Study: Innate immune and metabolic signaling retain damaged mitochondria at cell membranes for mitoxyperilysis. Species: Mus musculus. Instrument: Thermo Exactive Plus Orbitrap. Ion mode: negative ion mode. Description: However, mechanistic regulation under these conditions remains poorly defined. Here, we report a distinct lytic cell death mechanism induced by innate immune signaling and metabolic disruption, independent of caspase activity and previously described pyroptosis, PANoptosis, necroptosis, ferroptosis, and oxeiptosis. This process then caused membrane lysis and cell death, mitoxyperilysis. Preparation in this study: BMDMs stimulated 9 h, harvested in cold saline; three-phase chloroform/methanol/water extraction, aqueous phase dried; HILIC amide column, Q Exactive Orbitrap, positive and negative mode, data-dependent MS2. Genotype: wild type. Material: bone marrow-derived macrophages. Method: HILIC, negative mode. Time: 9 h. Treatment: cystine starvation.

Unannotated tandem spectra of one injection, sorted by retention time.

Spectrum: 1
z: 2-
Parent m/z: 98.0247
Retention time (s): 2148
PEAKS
{51.992, 7}
{52.331, 7}
{56.022, 8}
{60.173, 7}
{60.360, 8}
{98.025, 999}
{110.355, 7}

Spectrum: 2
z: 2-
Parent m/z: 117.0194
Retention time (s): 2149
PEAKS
{59.013, 33}
{73.029, 999}
{99.009, 92}
{117.019, 280}

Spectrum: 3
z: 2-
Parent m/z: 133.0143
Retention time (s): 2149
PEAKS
{59.013, 46}
{71.013, 410}
{72.993, 92}
{89.024, 84}
{115.004, 999}
{133.014, 416}

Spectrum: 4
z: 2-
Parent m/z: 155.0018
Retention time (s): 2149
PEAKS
{50.612, 612}
{59.013, 999}
{69.481, 524}
{71.898, 649}
{72.993, 856}
{75.599, 536}
{79.619, 715}
{80.731, 624}
{84.045, 536}
{84.555, 589}
{87.676, 602}
{88.847, 550}
{92.904, 660}
{92.972, 607}
{93.136, 636}
{95.050, 775}
{96.969, 628}
{109.695, 659}
{150.124, 765}
{172.958, 723}

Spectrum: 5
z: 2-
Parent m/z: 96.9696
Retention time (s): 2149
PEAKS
{78.959, 999}
{96.970, 203}

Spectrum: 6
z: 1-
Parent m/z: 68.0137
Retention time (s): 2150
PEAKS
{50.003, 620}
{65.998, 20}
{68.014, 999}

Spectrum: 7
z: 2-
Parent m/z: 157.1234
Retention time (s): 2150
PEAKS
{50.987, 12}
{59.013, 31}
{63.890, 12}
{75.008, 61}
{76.171, 14}
{79.425, 12}
{82.082, 11}
{97.066, 35}
{113.061, 18}
{113.097, 72}
{114.989, 19}
{121.261, 14}
{127.309, 12}
{130.345, 14}
{138.201, 13}
{139.077, 87}
{141.356, 14}
{146.676, 14}
{150.603, 16}
{150.717, 17}
{151.812, 16}
{157.124, 999}

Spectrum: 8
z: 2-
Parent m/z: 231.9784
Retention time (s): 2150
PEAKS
{59.013, 999}
{187.989, 87}

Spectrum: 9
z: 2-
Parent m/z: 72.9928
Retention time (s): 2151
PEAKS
{50.698, 11}
{54.589, 10}
{55.491, 11}
{59.990, 11}
{62.984, 10}
{65.181, 11}
{68.972, 11}
{72.993, 999}
{74.588, 13}

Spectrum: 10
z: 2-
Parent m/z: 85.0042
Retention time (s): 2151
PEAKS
{50.925, 15}
{57.993, 96}
{60.555, 15}
{67.328, 16}
{73.437, 19}
{75.392, 15}
{78.972, 17}
{85.004, 999}
{89.080, 15}
{89.347, 15}
{92.012, 16}
{93.376, 19}
{93.426, 16}
{97.340, 19}
{103.529, 17}

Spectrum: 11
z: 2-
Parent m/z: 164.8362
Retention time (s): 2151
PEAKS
{52.939, 7}
{54.773, 7}
{55.981, 7}
{59.845, 8}
{61.165, 8}
{76.095, 9}
{81.556, 8}
{83.582, 8}
{91.632, 8}
{94.481, 9}
{95.743, 8}
{112.641, 8}
{116.424, 8}
{121.030, 16}
{121.066, 12}
{122.970, 9}
{123.957, 10}
{126.626, 8}
{127.507, 8}
{158.795, 10}
{164.836, 999}
{184.267, 9}

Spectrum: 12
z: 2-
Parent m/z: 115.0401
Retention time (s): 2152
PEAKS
{59.013, 130}
{66.003, 23}
{71.013, 161}
{71.050, 999}
{71.574, 27}
{71.613, 25}
{74.665, 23}
{75.037, 23}
{77.675, 29}
{78.209, 27}
{86.598, 29}
{89.092, 26}
{90.148, 24}
{97.029, 64}
{98.357, 25}
{99.194, 26}
{103.111, 24}
{106.702, 25}
{115.040, 470}
{120.680, 24}
{128.204, 29}
{132.062, 29}

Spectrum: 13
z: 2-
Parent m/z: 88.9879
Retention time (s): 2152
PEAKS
{52.375, 46}
{55.680, 40}
{59.013, 999}
{60.993, 400}
{67.449, 51}
{67.775, 44}
{71.013, 51}
{71.328, 42}
{73.081, 44}
{76.834, 42}
{77.421, 54}
{88.988, 254}
{90.992, 42}
{93.460, 49}
{95.715, 49}

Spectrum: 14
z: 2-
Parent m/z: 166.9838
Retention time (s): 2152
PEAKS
{138.952, 64}
{148.973, 902}
{161.845, 21}
{166.984, 999}
{184.995, 69}

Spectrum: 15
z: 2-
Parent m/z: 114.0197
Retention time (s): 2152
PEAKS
{51.087, 41}
{52.019, 52}
{55.228, 46}
{55.867, 53}
{58.438, 50}
{59.163, 49}
{61.382, 55}
{62.364, 47}
{65.517, 65}
{72.009, 237}
{72.993, 142}
{76.525, 54}
{79.594, 48}
{83.334, 64}
{96.009, 999}
{100.780, 67}
{103.358, 59}
{106.784, 58}
{114.020, 466}
{130.433, 55}
{133.923, 56}
{134.507, 55}

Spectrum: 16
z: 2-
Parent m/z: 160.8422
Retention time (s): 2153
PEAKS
{160.842, 999}
{160.893, 20}

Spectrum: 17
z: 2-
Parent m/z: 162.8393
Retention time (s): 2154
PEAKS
{91.634, 5}
{119.050, 14}
{162.839, 999}

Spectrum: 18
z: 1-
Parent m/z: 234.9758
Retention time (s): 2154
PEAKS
{59.013, 999}
{131.973, 86}
{175.963, 60}

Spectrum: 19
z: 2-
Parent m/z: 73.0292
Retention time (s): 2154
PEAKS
{53.004, 10}
{66.737, 12}
{69.591, 15}
{71.142, 12}
{73.029, 999}

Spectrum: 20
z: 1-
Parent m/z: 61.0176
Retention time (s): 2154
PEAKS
{60.988, 83}
{60.993, 40}
{61.018, 999}

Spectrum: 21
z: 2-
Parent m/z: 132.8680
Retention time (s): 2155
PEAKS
{59.013, 39}
{71.013, 465}
{72.993, 106}
{89.024, 84}
{115.004, 999}
{132.868, 834}

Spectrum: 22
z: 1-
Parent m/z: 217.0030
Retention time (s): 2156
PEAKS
{59.013, 999}
{174.993, 420}
{217.003, 86}

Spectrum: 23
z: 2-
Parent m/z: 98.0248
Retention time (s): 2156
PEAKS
{50.680, 8}
{57.918, 8}
{58.570, 8}
{61.382, 8}
{63.468, 8}
{69.642, 8}
{71.013, 11}
{77.208, 9}
{87.232, 8}
{91.583, 10}
{91.634, 10}
{96.192, 10}
{98.025, 999}
{116.545, 9}

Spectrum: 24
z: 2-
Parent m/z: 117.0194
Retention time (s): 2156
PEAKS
{59.013, 25}
{73.029, 999}
{99.009, 97}
{117.019, 267}

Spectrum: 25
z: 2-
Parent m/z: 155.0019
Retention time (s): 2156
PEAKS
{59.013, 999}
{61.953, 212}
{62.571, 192}
{64.300, 207}
{71.364, 209}
{72.683, 269}
{78.326, 234}
{81.065, 224}
{87.333, 240}
{87.989, 200}
{88.280, 284}
{91.633, 347}
{100.619, 227}
{104.668, 263}
{111.045, 318}
{113.061, 423}
{120.457, 232}
{123.485, 250}
{127.206, 206}
{139.933, 227}
{157.465, 266}
{172.958, 435}

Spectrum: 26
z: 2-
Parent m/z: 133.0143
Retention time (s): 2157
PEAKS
{59.013, 43}
{71.013, 387}
{72.993, 109}
{75.008, 35}
{89.024, 84}
{115.004, 999}
{133.014, 463}

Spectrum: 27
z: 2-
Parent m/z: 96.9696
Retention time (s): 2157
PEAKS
{78.959, 999}
{96.970, 194}

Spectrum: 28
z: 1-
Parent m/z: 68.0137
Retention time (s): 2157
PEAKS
{50.003, 681}
{65.998, 15}
{68.014, 999}

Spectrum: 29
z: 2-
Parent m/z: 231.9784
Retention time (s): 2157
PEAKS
{59.013, 999}
{187.989, 77}

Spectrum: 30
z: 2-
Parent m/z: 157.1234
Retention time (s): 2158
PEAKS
{53.504, 11}
{54.217, 12}
{57.611, 13}
{59.013, 67}
{75.008, 37}
{97.066, 68}
{97.881, 14}
{100.310, 14}
{101.510, 14}
{106.323, 14}
{113.061, 16}
{113.097, 66}
{114.989, 16}
{139.076, 100}
{157.124, 999}
{168.888, 16}
